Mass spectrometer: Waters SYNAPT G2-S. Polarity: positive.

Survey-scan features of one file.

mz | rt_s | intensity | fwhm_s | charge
391.820 | 1262 | 3.6e2 | 39 | -
345.850 | 1262 | 3.0e2 | 36 | -
314.847 | 1262 | 2.7e2 | 39 | -
315.858 | 1262 | 2.7e2 | 95 | -
399.806 | 1262 | 2.7e2 | 44 | -
398.834 | 1262 | 2.0e2 | 111 | -
553.708 | 1262 | 1.4e2 | 24 | -
270.909 | 1265 | 5.0e2 | 95 | -
318.851 | 1265 | 4.7e2 | 80 | -
437.821 | 1265 | 3.8e2 | 52 | -
375.845 | 1265 | 3.3e2 | 147 | -
411.757 | 1265 | 3.1e2 | 39 | -
323.830 | 1265 | 2.4e2 | 114 | -
373.813 | 1265 | 2.4e2 | 41 | -
325.863 | 1265 | 2.3e2 | 52 | -
193.916 | 1265 | 2.3e2 | 36 | -
289.922 | 1265 | 1.6e2 | 31 | -
430.913 | 1270 | 3.2e2 | 126 | -
453.779 | 1270 | 2.6e2 | 56 | -
355.802 | 1270 | 2.5e2 | 31 | -
356.807 | 1270 | 2.4e2 | 39 | -
405.846 | 1270 | 2.4e2 | 48 | -
317.820 | 1270 | 2.3e2 | 39 | -
340.848 | 1270 | 2.1e2 | 44 | -
384.857 | 1270 | 1.6e2 | 36 | -
485.792 | 1270 | 1.5e2 | 35 | -
301.844 | 1273 | 5.8e2 | 39 | -
275.888 | 1273 | 4.8e2 | 100 | -
234.901 | 1273 | 4.1e2 | 56 | -
316.868 | 1273 | 3.5e2 | 36 | -
312.840 | 1273 | 3.1e2 | 100 | -
251.905 | 1273 | 2.6e2 | 36 | -
395.795 | 1273 | 2.1e2 | 24 | -
410.825 | 1273 | 2.0e2 | 36 | -
201.885 | 1277 | 6.2e2 | 20 | -
314.875 | 1277 | 4.3e2 | 31 | -
297.836 | 1277 | 4.3e2 | 60 | -
302.850 | 1277 | 3.9e2 | 28 | -
269.874 | 1277 | 3.8e2 | 136 | -
248.879 | 1277 | 2.7e2 | 28 | -
286.885 | 1277 | 2.5e2 | 48 | -
329.881 | 1277 | 2.4e2 | 31 | -
358.842 | 1277 | 2.1e2 | 71 | -
367.799 | 1277 | 1.9e2 | 36 | -
340.838 | 1282 | 4.6e2 | 139 | -
246.890 | 1282 | 4.6e2 | 75 | -
386.843 | 1282 | 3.6e2 | 60 | -
242.925 | 1282 | 3.3e2 | 36 | -
291.858 | 1282 | 3.1e2 | 64 | -
352.832 | 1282 | 2.7e2 | 28 | -
459.801 | 1282 | 2.6e2 | 56 | -
292.854 | 1282 | 2.4e2 | 39 | -
435.788 | 1282 | 2.3e2 | 28 | -
351.823 | 1282 | 2.1e2 | 31 | -
507.786 | 1282 | 2.0e2 | 44 | -
457.794 | 1282 | 1.9e2 | 44 | -
241.880 | 1285 | 5.1e2 | 105 | -
136.931 | 1285 | 4.0e2 | 48 | -
341.837 | 1285 | 3.5e2 | 48 | -
247.893 | 1285 | 3.5e2 | 108 | -
173.931 | 1285 | 3.2e2 | 62 | -
412.795 | 1285 | 3.2e2 | 167 | -
152.922 | 1285 | 3.2e2 | 36 | -
267.880 | 1285 | 3.2e2 | 52 | -
262.923 | 1285 | 3.1e2 | 95 | -
295.832 | 1285 | 2.9e2 | 24 | -
188.937 | 1285 | 2.8e2 | 36 | -
367.823 | 1285 | 2.7e2 | 28 | -
156.962 | 1285 | 2.3e2 | 52 | -
276.908 | 1285 | 2.2e2 | 92 | -
437.810 | 1285 | 2.1e2 | 39 | -
319.818 | 1285 | 1.9e2 | 31 | -
320.846 | 1285 | 1.7e2 | 41 | -
490.840 | 1285 | 1.5e2 | 28 | -
414.804 | 1285 | 1.4e2 | 36 | -
357.838 | 1290 | 6.3e2 | 51 | -
270.900 | 1290 | 4.2e2 | 52 | -
286.919 | 1290 | 3.2e2 | 33 | -
474.769 | 1290 | 3.0e2 | 120 | -
479.745 | 1290 | 2.8e2 | 69 | -
282.899 | 1290 | 2.8e2 | 28 | -
389.808 | 1290 | 2.8e2 | 41 | -
381.822 | 1290 | 2.6e2 | 28 | -
365.829 | 1290 | 2.4e2 | 20 | -
413.795 | 1290 | 2.2e2 | 28 | -
492.788 | 1290 | 2.0e2 | 24 | -
371.827 | 1290 | 2.0e2 | 28 | -
419.785 | 1290 | 2.0e2 | 51 | -
363.792 | 1290 | 2.0e2 | 67 | -
456.761 | 1290 | 1.9e2 | 23 | -
312.848 | 1290 | 1.6e2 | 20 | -
214.919 | 1293 | 1.1e3 | 31 | -
363.861 | 1293 | 5.4e2 | 203 | -
138.963 | 1293 | 4.0e2 | 56 | -
251.871 | 1293 | 3.8e2 | 31 | -
360.880 | 1293 | 3.6e2 | 28 | -
387.807 | 1293 | 3.5e2 | 131 | -
297.872 | 1293 | 3.4e2 | 36 | -
173.869 | 1293 | 3.2e2 | 167 | -
278.834 | 1293 | 1.7e2 | 24 | -
